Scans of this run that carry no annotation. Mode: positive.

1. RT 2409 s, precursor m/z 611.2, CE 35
{"mz": [195.1,196.2,236.1,365.2,366.3,368.2,369.3,397.2,398.3,399.3,436.2,437.2,448.2,449.2,450.3,578.2,579.3,592.2], "height": [16.4,6.6,5.5,6.0,9.4,6.5,10.8,42.6,100.0,14.3,5.9,14.8,44.7,95.6,15.2,33.8,5.3,4.2]}

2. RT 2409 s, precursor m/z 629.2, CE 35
{"mz": [207.1,223.2,224.1,267.1,355.1,356.1,370.8,371.9,446.0,483.5,506.2,583.4,586.4,592.6,593.7,610.3,611.3,613.7], "height": [18.9,25.6,27.9,12.7,78.2,29.2,100.0,91.2,22.4,14.1,15.4,14.8,13.1,19.4,86.8,57.1,78.6,29.4]}

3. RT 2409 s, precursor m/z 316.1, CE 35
{"mz": [134.1,177.3,204.0,215.4,251.6,260.9,270.2,272.0,273.1,274.3,278.1,279.1,288.0,294.6,298.2,299.1,300.2,308.3], "height": [17.3,11.1,12.9,10.8,10.1,100.0,11.8,19.3,16.8,15.8,11.8,19.0,19.9,33.0,34.5,12.4,21.6,16.2]}

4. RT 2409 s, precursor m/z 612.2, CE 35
{"mz": [195.1,196.2,366.3,367.3,369.2,370.2,397.3,398.3,399.3,400.3,437.3,438.2,448.2,449.2,450.2,451.3,579.3,594.3], "height": [12.8,7.1,8.8,8.9,7.3,7.7,37.2,65.4,82.4,9.1,9.4,14.9,13.4,63.4,100.0,16.0,52.2,9.5]}

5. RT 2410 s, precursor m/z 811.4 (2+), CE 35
{"mz": [665.8,666.5,679.8,680.7,722.6,723.5,736.6,737.6,787.8,788.6,793.3,794.1,801.6,1065.4,1066.5,1164.5,1165.5,1221.6], "height": [8.5,8.0,24.0,33.2,13.2,5.4,100.0,22.2,12.3,11.1,5.6,5.8,6.0,6.8,5.3,16.1,10.6,5.8]}

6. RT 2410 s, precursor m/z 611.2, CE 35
{"mz": [195.1,196.1,236.1,237.3,366.2,368.2,369.2,397.2,398.2,399.2,436.3,437.1,448.2,449.2,450.3,578.3,579.3,592.3], "height": [11.8,6.8,5.9,5.0,14.5,6.8,6.7,40.6,100.0,15.3,8.1,14.4,41.1,95.8,16.8,34.4,6.0,5.4]}

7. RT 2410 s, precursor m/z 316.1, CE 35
{"mz": [148.2,237.2,259.4,260.5,261.1,272.6,273.3,274.4,279.1,288.0,288.6,294.5,295.4,297.6,298.4,300.3,306.8,308.4], "height": [17.9,14.4,26.7,14.7,100.0,60.7,65.2,16.7,15.1,19.2,38.2,16.0,18.7,63.7,28.9,53.7,26.1,28.4]}

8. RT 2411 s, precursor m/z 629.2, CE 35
{"mz": [207.0,223.1,224.2,267.0,355.2,356.1,371.0,371.9,445.0,446.1,582.7,593.7,596.9,600.1,610.2,611.2,614.3,619.9], "height": [36.9,21.1,37.4,21.7,29.5,56.6,100.0,91.5,29.2,19.8,17.1,33.3,20.7,24.4,31.6,42.1,33.6,16.8]}

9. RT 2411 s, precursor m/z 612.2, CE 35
{"mz": [195.1,196.1,367.2,368.2,369.2,370.3,397.3,398.3,399.2,400.4,437.2,438.2,448.2,449.3,450.3,451.3,579.3,594.3], "height": [10.9,9.9,11.1,8.0,11.4,11.8,36.9,67.3,96.1,10.9,9.8,19.2,14.2,63.0,100.0,12.1,33.9,8.8]}

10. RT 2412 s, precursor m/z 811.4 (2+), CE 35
{"mz": [665.8,666.5,680.1,681.0,722.4,723.1,727.7,736.6,737.6,787.8,788.6,793.2,794.1,802.1,1065.5,1164.6,1165.6,1221.5], "height": [5.7,7.3,40.2,10.8,5.8,7.4,5.7,100.0,21.9,10.6,10.1,9.0,4.7,4.4,7.3,15.5,9.5,4.4]}

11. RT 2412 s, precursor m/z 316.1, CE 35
{"mz": [223.5,251.6,255.3,260.2,261.1,264.3,271.9,273.1,274.1,279.1,287.9,295.6,297.3,298.2,300.2,301.8,304.7,308.3], "height": [18.6,20.2,15.5,24.3,100.0,21.7,26.7,53.5,16.8,35.4,59.8,15.2,76.7,79.7,32.7,15.1,15.1,77.1]}

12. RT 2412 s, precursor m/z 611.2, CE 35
{"mz": [195.1,196.1,236.1,365.2,366.3,368.1,369.2,397.2,398.2,399.3,436.2,437.2,448.2,449.2,450.2,578.2,579.3,592.4], "height": [13.6,5.3,4.9,4.8,12.6,5.7,9.0,40.9,100.0,13.5,7.4,13.2,48.5,99.0,15.5,33.1,5.2,4.2]}

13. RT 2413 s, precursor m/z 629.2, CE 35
{"mz": [223.1,224.0,355.1,356.1,371.1,372.0,415.2,445.0,445.9,560.5,579.6,592.0,593.7,605.6,610.6,611.5,613.8,614.8], "height": [28.5,38.2,70.0,59.6,75.0,74.5,28.3,35.0,72.9,25.0,21.5,31.0,64.8,29.7,99.7,100.0,45.3,44.4]}

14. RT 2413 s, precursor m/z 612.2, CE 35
{"mz": [195.1,196.1,237.2,366.3,367.2,369.3,370.2,397.3,398.3,399.2,400.3,438.2,448.3,449.3,450.2,451.2,579.2,580.2], "height": [11.9,7.7,6.8,8.9,9.6,9.4,7.0,37.0,58.3,96.1,9.3,13.0,20.8,61.2,100.0,13.7,42.2,7.3]}

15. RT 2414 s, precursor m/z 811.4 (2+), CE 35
{"mz": [665.9,666.6,680.1,681.0,722.6,727.9,736.6,737.5,788.2,793.2,794.2,802.0,1065.5,1164.5,1165.5,1221.5,1222.6], "height": [7.1,5.7,49.4,9.1,12.1,5.2,100.0,18.2,16.8,7.6,5.2,4.2,7.0,15.1,10.3,5.9,4.6]}

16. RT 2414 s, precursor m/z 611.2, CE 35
{"mz": [195.1,196.1,236.1,365.2,366.2,368.2,369.2,397.2,398.2,399.2,436.2,437.2,448.2,449.2,450.3,578.4,579.4,593.2], "height": [14.7,4.8,4.7,5.4,9.8,4.1,10.8,37.3,100.0,10.8,6.1,12.3,38.6,86.6,14.3,25.6,5.7,5.0]}

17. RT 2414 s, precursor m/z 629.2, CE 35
{"mz": [191.2,207.1,208.2,223.1,224.2,267.0,355.2,356.1,371.2,372.0,446.0,462.7,540.0,593.7,610.3,611.3,614.2,615.0], "height": [19.8,56.7,30.4,48.8,25.5,24.2,58.2,65.8,70.7,100.0,53.7,19.2,22.4,47.8,30.6,99.8,45.9,19.5]}

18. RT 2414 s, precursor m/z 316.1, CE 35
{"mz": [106.2,251.2,254.7,255.4,256.6,261.1,273.1,275.2,279.2,280.2,283.4,287.5,288.2,298.1,300.4,306.5,307.3,308.6], "height": [23.2,23.1,27.1,29.6,25.6,100.0,70.6,52.0,23.5,39.7,27.0,28.9,74.8,63.3,21.0,46.6,18.9,30.6]}

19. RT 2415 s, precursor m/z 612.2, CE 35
{"mz": [195.1,237.2,366.2,367.2,368.2,369.2,397.3,398.3,399.2,437.2,438.2,448.2,449.3,450.2,451.3,579.2,580.3,594.2], "height": [13.4,6.7,9.9,10.4,6.9,7.7,31.2,60.4,85.7,6.7,10.1,15.0,66.4,100.0,12.0,39.8,6.2,7.7]}

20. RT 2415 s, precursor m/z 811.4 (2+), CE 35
{"mz": [666.1,667.0,680.1,681.1,722.6,736.3,737.1,788.1,789.0,793.6,801.7,994.5,1065.5,1066.5,1164.5,1165.5,1221.6,1222.5], "height": [16.8,4.5,65.7,14.9,16.7,75.2,100.0,23.3,7.3,12.5,8.3,5.0,11.4,5.9,23.9,14.5,9.2,6.3]}

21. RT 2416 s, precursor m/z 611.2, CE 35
{"mz": [174.2,195.1,196.2,237.3,365.4,366.4,368.3,369.2,397.2,398.3,399.3,436.1,437.2,448.2,449.2,450.2,578.2,579.2], "height": [4.4,15.1,8.4,4.7,7.9,11.1,7.2,10.5,48.0,89.2,13.7,10.2,10.7,44.4,100.0,16.2,40.0,6.7]}

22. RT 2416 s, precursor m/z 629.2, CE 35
{"mz": [191.1,223.1,224.1,267.1,355.2,356.1,370.9,372.1,446.2,542.2,555.7,583.0,593.1,594.0,599.2,610.4,611.3,613.7], "height": [15.1,26.4,15.8,19.8,22.8,24.3,63.1,100.0,25.3,23.3,14.6,27.3,29.6,19.5,15.8,50.4,33.7,26.6]}

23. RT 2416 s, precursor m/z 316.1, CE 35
{"mz": [134.1,215.1,246.1,255.2,260.5,261.1,262.0,272.8,273.5,274.8,278.8,286.3,288.0,295.9,297.9,300.3,307.3,309.2], "height": [14.1,15.0,18.4,15.0,26.3,64.3,26.4,32.4,18.0,16.0,15.9,13.8,19.9,17.4,100.0,59.7,37.2,15.1]}

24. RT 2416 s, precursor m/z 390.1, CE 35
{"mz": [136.9,164.1,255.1,288.0,292.3,308.0,329.2,331.9,333.2,343.3,344.4,349.0,358.3,361.5,371.5,372.4,375.1,380.5], "height": [17.9,28.8,13.5,18.1,13.2,52.8,11.9,13.0,13.1,31.5,34.3,22.4,16.6,18.0,64.1,100.0,26.3,16.1]}

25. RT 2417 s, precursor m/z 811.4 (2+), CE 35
{"mz": [666.1,679.8,680.7,722.4,723.2,727.8,736.6,737.4,788.1,788.9,793.6,802.1,1065.4,1066.5,1164.5,1165.5,1221.6,1222.6], "height": [9.6,23.8,29.9,5.4,9.8,4.3,100.0,15.2,14.8,4.8,5.6,6.3,7.4,4.1,18.0,8.3,5.4,4.5]}

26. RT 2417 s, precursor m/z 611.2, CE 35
{"mz": [195.1,196.2,236.2,365.3,366.3,368.2,369.2,397.2,398.3,399.3,436.1,437.2,448.2,449.2,450.3,578.3,579.3,593.3], "height": [13.1,6.3,5.8,4.9,9.1,6.5,9.6,42.6,96.5,15.3,8.3,10.7,37.7,100.0,14.1,34.9,6.8,6.0]}

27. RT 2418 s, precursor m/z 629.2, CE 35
{"mz": [191.1,207.1,223.1,355.1,356.1,370.8,372.0,432.3,446.1,484.9,542.5,583.1,593.1,593.8,601.4,610.3,611.2,614.0], "height": [15.0,14.2,19.3,62.0,42.1,100.0,98.1,14.6,59.2,15.2,20.9,32.8,21.0,27.2,15.8,66.7,42.9,32.2]}

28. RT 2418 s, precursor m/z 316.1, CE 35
{"mz": [177.2,202.2,231.2,233.5,261.0,272.6,273.4,274.9,280.4,288.1,294.0,295.1,297.1,298.3,300.2,304.8,307.2,308.4], "height": [19.4,16.5,17.5,12.9,80.9,26.1,20.3,39.5,17.3,14.7,13.8,38.3,39.6,100.0,45.3,17.9,35.2,75.9]}

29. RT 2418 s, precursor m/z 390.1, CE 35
{"mz": [137.1,251.1,255.1,282.1,297.7,308.0,322.0,344.3,346.4,349.2,352.3,353.5,358.2,361.5,371.2,372.3,376.1,380.5], "height": [8.3,7.4,7.3,7.6,49.0,100.0,37.2,18.9,7.1,7.4,11.3,12.0,9.1,13.9,18.9,68.3,8.4,7.7]}

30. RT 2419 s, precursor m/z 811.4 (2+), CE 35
{"mz": [665.8,666.7,680.1,681.0,722.7,728.1,736.6,737.5,788.2,789.0,793.6,802.0,994.5,1065.5,1066.5,1164.5,1165.6,1221.5], "height": [6.0,5.5,48.5,11.0,12.1,4.7,100.0,23.7,18.5,6.6,7.9,6.4,4.1,7.4,4.8,14.4,11.0,6.7]}

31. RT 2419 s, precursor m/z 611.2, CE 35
{"mz": [195.1,196.2,236.2,365.2,366.2,368.3,369.3,397.3,398.3,399.3,436.3,437.2,448.2,449.2,450.3,578.3,579.3,593.3], "height": [10.9,6.4,7.4,5.4,12.3,5.5,6.6,43.9,100.0,12.2,7.7,11.1,39.7,91.0,14.8,32.6,5.5,5.6]}

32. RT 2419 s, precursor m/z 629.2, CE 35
{"mz": [224.1,355.5,356.2,370.9,371.8,415.4,444.7,445.4,446.1,561.8,583.2,593.2,594.0,597.6,609.7,610.5,611.3,614.7], "height": [29.4,39.4,17.7,75.0,91.7,43.6,19.3,20.0,25.3,24.1,29.3,47.8,17.2,33.8,20.5,100.0,79.3,17.2]}

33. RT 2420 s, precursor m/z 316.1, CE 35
{"mz": [175.1,255.0,261.1,273.1,274.4,275.1,279.0,287.4,288.3,293.1,294.3,297.5,298.2,300.2,304.9,306.5,308.4,309.0], "height": [19.1,18.5,86.0,76.8,20.3,38.9,45.5,31.9,54.4,23.9,68.8,69.4,100.0,43.3,17.7,39.3,55.2,27.3]}

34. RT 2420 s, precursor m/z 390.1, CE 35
{"mz": [137.1,165.1,285.2,298.4,303.2,304.8,308.0,322.1,343.2,344.4,349.1,358.3,360.4,362.5,371.7,372.5,374.9,381.1], "height": [19.0,19.3,9.9,10.9,11.1,10.0,100.0,17.4,13.6,10.6,21.4,12.4,9.8,11.8,41.3,87.7,36.7,35.9]}

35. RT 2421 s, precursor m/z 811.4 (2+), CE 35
{"mz": [665.8,666.5,680.1,681.0,722.4,723.1,727.6,736.6,737.5,787.8,788.7,793.2,1065.5,1066.4,1164.6,1165.6,1221.6,1222.6], "height": [5.8,9.9,52.7,9.7,5.4,10.3,6.1,100.0,20.9,8.7,15.9,6.2,6.5,4.8,18.0,11.8,6.7,4.7]}

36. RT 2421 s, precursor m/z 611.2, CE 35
{"mz": [195.1,196.1,236.1,365.2,366.3,368.2,369.2,397.2,398.2,399.3,436.2,437.2,448.2,449.2,450.2,578.2,579.4,593.2], "height": [13.0,6.1,5.9,5.3,12.5,6.2,8.6,47.3,97.2,14.4,8.0,14.1,43.1,100.0,14.8,32.6,7.5,4.5]}

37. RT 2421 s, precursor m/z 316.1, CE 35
{"mz": [184.5,231.1,239.1,249.8,251.7,255.5,260.9,272.1,273.1,275.1,294.1,297.6,298.5,300.3,301.3,306.3,308.1,308.8], "height": [15.3,21.2,16.4,17.4,16.3,22.8,100.0,14.7,38.2,14.9,45.7,90.2,35.0,46.1,38.3,18.2,83.0,46.2]}

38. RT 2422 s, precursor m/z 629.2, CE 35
{"mz": [223.1,224.2,342.1,355.1,356.1,370.9,371.9,446.1,583.1,586.2,587.4,593.8,606.7,610.5,611.4,613.9,615.0,624.1], "height": [32.1,25.2,16.0,24.5,41.9,76.2,100.0,48.8,16.6,16.7,17.9,47.8,30.4,70.8,56.2,17.8,26.0,18.7]}

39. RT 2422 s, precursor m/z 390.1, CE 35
{"mz": [137.0,164.0,165.0,178.0,254.5,308.0,333.0,334.1,335.0,342.9,343.7,344.4,361.8,367.8,371.3,372.3,375.3,380.5], "height": [40.9,21.5,30.8,15.3,18.2,100.0,33.4,14.7,16.4,14.9,29.6,15.6,20.2,15.9,73.8,86.0,33.0,16.3]}

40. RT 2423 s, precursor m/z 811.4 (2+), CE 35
{"mz": [666.0,680.1,681.0,722.7,727.6,736.3,737.1,788.1,789.1,793.4,801.8,994.5,1065.5,1066.5,1164.5,1165.6,1221.6,1222.6], "height": [17.8,87.2,13.9,20.9,6.2,83.7,100.0,28.7,9.6,11.9,12.4,7.2,14.6,6.1,23.9,15.3,10.4,8.3]}

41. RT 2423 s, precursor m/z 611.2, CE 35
{"mz": [195.1,196.2,236.2,365.2,366.2,367.3,369.2,397.3,398.2,399.2,436.2,437.2,448.2,449.3,450.3,578.2,579.4,593.3], "height": [15.0,7.3,6.6,6.6,14.1,5.6,9.8,42.8,99.8,17.2,7.5,14.9,40.2,100.0,19.5,34.0,6.8,4.8]}

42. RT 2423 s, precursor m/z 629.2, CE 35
{"mz": [223.1,224.0,267.0,355.1,356.2,370.9,371.9,385.4,415.3,445.1,446.0,569.1,576.6,583.1,593.8,610.5,611.4,613.9], "height": [21.7,28.9,26.5,32.4,31.9,57.9,100.0,23.1,21.7,20.9,18.4,24.6,21.5,15.6,28.0,49.9,62.1,17.9]}

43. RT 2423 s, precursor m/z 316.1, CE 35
{"mz": [120.0,177.2,238.0,261.0,265.0,270.1,273.1,275.0,284.1,287.9,288.6,294.4,295.4,297.3,298.2,300.2,307.3,308.5], "height": [10.4,12.6,14.6,86.3,10.6,11.5,18.6,15.7,13.3,14.8,16.9,24.1,26.9,45.4,80.8,21.9,46.8,100.0]}

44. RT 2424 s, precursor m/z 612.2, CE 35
{"mz": [195.1,196.2,366.2,367.3,369.2,370.2,397.2,398.2,399.2,400.3,437.1,438.1,448.1,449.2,450.2,451.4,579.3,594.3], "height": [12.0,7.7,9.3,12.7,10.4,11.0,27.2,61.3,88.5,9.8,9.0,14.7,19.6,57.6,100.0,10.9,39.0,6.7]}

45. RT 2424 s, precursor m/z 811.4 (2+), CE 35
{"mz": [666.0,680.1,681.1,722.4,723.0,727.7,736.3,736.9,737.6,788.1,789.1,793.2,794.1,801.7,1065.5,1164.6,1165.5,1221.5], "height": [16.7,88.2,18.4,11.4,11.8,7.3,100.0,74.6,26.3,29.1,10.3,13.2,8.9,9.8,14.2,28.2,18.5,12.5]}

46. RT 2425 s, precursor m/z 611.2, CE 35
{"mz": [195.1,196.1,236.2,365.3,366.2,368.2,369.2,397.3,398.3,399.4,436.2,437.2,448.2,449.3,450.3,578.3,579.3], "height": [14.7,5.8,6.0,5.6,8.8,4.8,7.0,41.5,100.0,14.0,5.9,12.0,45.2,95.1,14.8,29.4,8.2]}

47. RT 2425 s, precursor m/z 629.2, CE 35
{"mz": [224.0,355.1,356.2,371.0,371.9,388.2,415.3,416.3,444.9,446.1,570.2,593.5,600.0,601.5,610.2,611.2,613.7,614.7], "height": [21.7,32.3,66.4,34.0,100.0,21.9,25.8,15.7,16.8,30.2,13.8,45.7,14.1,11.5,72.9,59.5,21.3,27.3]}

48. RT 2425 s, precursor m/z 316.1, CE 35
{"mz": [213.4,250.0,260.3,261.0,271.0,273.2,274.1,279.1,280.0,286.1,289.0,293.0,294.3,297.2,298.3,300.4,308.0,308.9], "height": [20.7,26.2,25.2,75.3,19.8,72.4,20.4,17.4,25.7,23.2,19.0,18.6,40.3,41.8,100.0,22.7,21.5,34.0]}

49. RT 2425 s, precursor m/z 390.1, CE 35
{"mz": [137.1,164.0,165.1,298.0,308.0,322.0,325.5,327.0,332.3,335.0,341.2,343.1,344.4,362.1,366.8,371.3,372.5,380.7], "height": [14.0,12.3,16.2,14.1,100.0,32.5,15.3,13.5,13.9,11.1,18.4,19.0,19.0,25.9,11.3,57.7,54.3,15.3]}

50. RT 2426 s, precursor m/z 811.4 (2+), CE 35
{"mz": [666.0,679.9,680.6,722.4,723.1,727.8,736.6,737.5,787.9,788.5,793.1,801.7,1065.5,1066.5,1164.6,1165.6,1221.6,1222.6], "height": [13.2,30.8,28.3,7.7,9.7,5.4,100.0,23.2,9.3,12.6,8.8,6.8,6.2,4.9,18.2,8.1,6.7,4.8]}

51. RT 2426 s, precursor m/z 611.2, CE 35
{"mz": [195.0,196.1,236.3,365.2,366.2,368.1,369.2,397.2,398.2,399.2,436.2,437.2,448.3,449.2,450.2,578.3,579.3,593.3], "height": [10.5,6.4,4.5,5.7,10.2,7.2,9.8,43.1,100.0,15.0,7.0,12.2,43.7,84.2,15.1,33.8,6.1,5.5]}

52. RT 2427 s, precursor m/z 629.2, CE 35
{"mz": [207.1,223.1,224.2,268.3,354.9,356.1,371.0,372.0,400.7,444.2,445.1,445.9,512.9,582.9,591.0,593.7,610.4,611.3], "height": [23.0,46.7,38.8,23.4,40.1,65.1,85.3,100.0,20.6,21.5,24.4,32.5,19.5,25.0,21.2,63.8,61.6,24.4]}

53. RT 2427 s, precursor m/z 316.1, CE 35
{"mz": [218.0,224.1,251.1,261.0,273.0,274.5,287.9,294.0,294.7,296.1,298.1,300.2,301.2,302.1,303.1,306.5,307.5,308.3], "height": [13.6,14.6,25.7,73.5,35.1,21.4,11.7,17.5,17.0,21.5,100.0,20.0,15.9,11.0,10.8,37.9,12.6,14.3]}

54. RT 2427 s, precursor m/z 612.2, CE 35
{"mz": [195.1,366.2,367.2,368.4,369.3,370.2,397.2,398.2,399.2,400.3,437.2,438.2,448.3,449.2,450.2,451.2,579.2,594.3], "height": [9.0,8.4,11.7,7.4,9.0,10.0,37.5,74.6,85.7,10.8,10.2,12.1,20.3,63.5,100.0,12.7,46.6,9.0]}

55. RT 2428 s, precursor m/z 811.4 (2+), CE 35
{"mz": [666.1,680.1,681.0,722.6,727.6,736.3,736.9,737.6,788.1,793.7,801.7,994.4,1065.5,1066.6,1164.6,1165.5,1221.6,1222.6], "height": [24.0,93.8,20.9,27.6,7.0,100.0,90.0,27.4,29.7,13.5,10.4,8.2,12.6,7.8,26.7,23.9,11.0,7.7]}

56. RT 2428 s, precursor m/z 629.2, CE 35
{"mz": [223.1,224.1,355.1,356.0,371.0,372.0,415.2,416.2,446.0,523.4,549.2,593.3,593.9,597.1,610.4,611.2,613.4,614.1], "height": [32.1,26.1,58.6,35.5,59.1,100.0,27.7,25.5,93.4,22.4,26.8,37.4,32.8,41.4,88.2,42.8,32.9,35.5]}

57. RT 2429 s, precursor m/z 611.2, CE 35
{"mz": [195.2,196.2,236.2,365.2,366.3,368.4,369.4,397.3,398.3,399.3,437.1,448.2,449.2,450.2,577.6,578.3,579.4,593.3], "height": [12.4,6.5,6.3,6.1,12.1,7.5,7.2,41.9,94.9,17.9,12.8,39.2,100.0,14.5,7.0,34.1,5.9,4.9]}

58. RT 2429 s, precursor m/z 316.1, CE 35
{"mz": [105.9,177.7,207.3,242.3,260.4,261.1,270.5,273.2,274.3,285.5,287.5,294.4,297.4,298.1,300.1,306.9,308.2,315.9], "height": [16.9,11.0,12.5,26.2,15.0,100.0,17.7,23.5,35.7,12.1,17.5,15.7,30.9,77.2,33.6,30.2,21.3,16.0]}

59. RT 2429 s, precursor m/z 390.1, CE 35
{"mz": [136.9,153.0,165.3,200.3,274.2,297.7,307.8,322.0,334.2,334.9,344.1,347.3,349.0,358.4,369.9,371.3,372.2,374.8], "height": [21.7,14.7,15.4,19.2,17.6,15.8,100.0,34.5,13.9,14.9,31.6,21.5,17.2,17.0,23.4,65.7,82.3,40.5]}

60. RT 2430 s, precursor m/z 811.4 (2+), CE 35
{"mz": [666.1,680.1,681.0,722.7,727.9,736.6,737.6,788.1,789.1,793.7,801.7,994.5,1065.5,1066.5,1164.6,1165.6,1221.5,1222.6], "height": [11.4,46.8,10.1,12.5,4.5,100.0,18.5,17.4,4.8,6.4,6.5,5.0,4.7,6.2,15.9,10.7,5.3,4.5]}

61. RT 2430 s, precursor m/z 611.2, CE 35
{"mz": [195.1,196.2,236.2,365.3,366.3,368.3,369.3,397.3,398.3,399.4,436.2,437.2,448.2,449.3,450.3,578.3,579.4,593.4], "height": [15.0,4.8,5.8,4.2,6.9,6.2,8.8,37.7,92.5,12.7,4.2,11.7,35.5,100.0,14.2,30.1,5.3,4.9]}

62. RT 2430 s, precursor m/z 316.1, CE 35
{"mz": [188.0,190.0,213.2,255.1,261.0,272.2,273.3,279.0,287.4,288.3,294.3,295.2,297.3,298.2,300.5,301.1,307.7,308.8], "height": [25.0,19.5,17.9,26.5,99.5,35.1,40.8,49.9,29.8,47.7,31.0,23.1,40.3,100.0,83.6,20.5,40.3,43.0]}

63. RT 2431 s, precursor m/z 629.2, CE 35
{"mz": [223.3,224.3,241.8,355.2,356.0,370.9,372.0,396.3,445.3,445.9,548.4,549.3,583.4,586.2,592.9,610.6,611.3,613.8], "height": [26.0,23.7,18.0,39.5,58.1,100.0,68.2,24.7,20.7,56.3,17.7,34.4,35.8,23.5,39.2,65.4,76.6,18.2]}

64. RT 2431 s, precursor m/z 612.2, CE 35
{"mz": [195.1,196.2,236.2,367.3,369.2,370.3,397.3,398.2,399.2,400.2,436.3,437.2,438.2,448.2,449.3,450.2,451.2,579.3], "height": [12.7,9.3,8.7,9.4,8.1,8.4,36.5,64.0,81.9,10.7,7.8,9.5,13.9,16.3,64.6,100.0,11.6,37.2]}

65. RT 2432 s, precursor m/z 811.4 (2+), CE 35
{"mz": [665.9,666.6,679.8,680.5,722.4,723.1,736.4,737.1,788.2,788.9,793.1,801.7,994.5,1065.5,1164.6,1165.5,1221.6,1222.7], "height": [17.8,11.4,37.4,52.1,11.2,15.4,96.0,100.0,27.0,7.7,6.7,11.2,6.9,11.3,23.0,21.4,9.1,9.9]}

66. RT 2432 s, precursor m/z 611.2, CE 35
{"mz": [195.2,196.2,236.2,365.3,366.3,368.2,369.2,397.3,398.3,399.4,436.2,437.2,448.2,449.2,450.3,578.3,579.3,593.3], "height": [10.7,5.7,4.8,4.4,11.0,5.8,11.4,46.1,100.0,14.0,5.6,12.5,40.1,97.5,16.0,26.1,6.8,4.8]}

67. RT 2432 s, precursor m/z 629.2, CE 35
{"mz": [223.0,224.2,267.9,355.1,356.2,370.2,371.1,372.0,415.2,445.0,445.9,549.3,582.3,583.2,593.7,610.3,611.1,614.8], "height": [69.4,40.7,29.6,70.0,36.5,31.0,56.8,79.7,29.1,47.4,82.3,50.7,28.3,28.1,78.1,33.9,100.0,34.0]}

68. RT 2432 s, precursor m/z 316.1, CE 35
{"mz": [148.4,260.4,261.1,265.1,270.2,273.0,274.3,274.9,284.3,287.8,294.7,295.4,297.5,298.3,300.3,301.1,306.7,308.5], "height": [12.3,20.7,82.2,14.0,12.0,26.8,19.7,14.2,16.9,16.9,18.1,13.6,51.9,63.2,75.9,14.3,27.3,100.0]}

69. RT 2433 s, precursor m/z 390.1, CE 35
{"mz": [119.0,136.9,164.3,178.2,243.2,275.5,307.9,322.1,330.5,332.9,344.2,348.1,354.4,371.5,372.3,374.3,375.2,381.1], "height": [27.2,26.2,58.0,30.9,23.1,34.5,100.0,25.6,22.1,23.5,37.2,25.9,20.7,79.8,84.1,37.2,46.3,24.0]}

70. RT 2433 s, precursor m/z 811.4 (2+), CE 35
{"mz": [666.1,667.1,679.9,680.5,722.6,736.6,737.5,788.1,789.1,793.2,794.0,801.8,994.5,1065.6,1066.5,1164.5,1165.5,1221.6], "height": [13.9,4.7,26.7,27.7,14.1,100.0,19.6,18.3,4.5,5.6,4.2,5.0,4.3,7.3,4.1,13.4,9.1,5.0]}

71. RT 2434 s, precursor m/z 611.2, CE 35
{"mz": [195.0,196.1,236.2,365.1,366.2,368.2,369.2,397.2,398.2,399.3,435.4,436.3,437.2,448.2,449.2,450.3,578.2,579.2], "height": [11.0,5.0,5.8,7.0,9.5,4.6,9.6,45.1,94.1,15.5,4.7,7.7,10.2,44.6,100.0,13.5,34.4,5.9]}

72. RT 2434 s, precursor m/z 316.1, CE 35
{"mz": [214.1,224.2,227.2,242.3,255.5,261.0,270.1,273.2,274.4,275.2,279.0,287.5,288.4,294.1,298.0,300.3,307.2,308.3], "height": [10.8,11.2,10.6,15.5,9.2,51.7,11.9,43.9,17.6,9.2,15.6,9.7,34.9,59.1,100.0,41.7,38.7,32.7]}

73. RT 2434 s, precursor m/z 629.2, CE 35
{"mz": [207.0,223.1,224.1,267.0,268.2,355.1,356.2,370.9,371.9,446.0,549.6,576.9,593.7,606.0,610.6,611.4,613.1,614.9], "height": [49.0,57.9,37.5,21.3,23.0,65.3,68.7,68.4,92.5,43.1,23.8,20.1,31.5,21.3,75.2,100.0,30.2,28.7]}

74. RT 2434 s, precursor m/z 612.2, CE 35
{"mz": [195.1,197.2,366.2,367.2,369.3,370.2,397.2,398.2,399.2,400.3,437.2,438.1,448.2,449.2,450.2,451.2,579.3,594.3], "height": [11.9,7.5,11.3,11.0,10.8,8.3,33.0,65.1,85.2,10.2,9.5,12.5,17.2,68.9,100.0,13.4,32.3,8.1]}

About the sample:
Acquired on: LTQ-FT (Thermo Fisher Scientific)
Run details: blank or medium control
Study: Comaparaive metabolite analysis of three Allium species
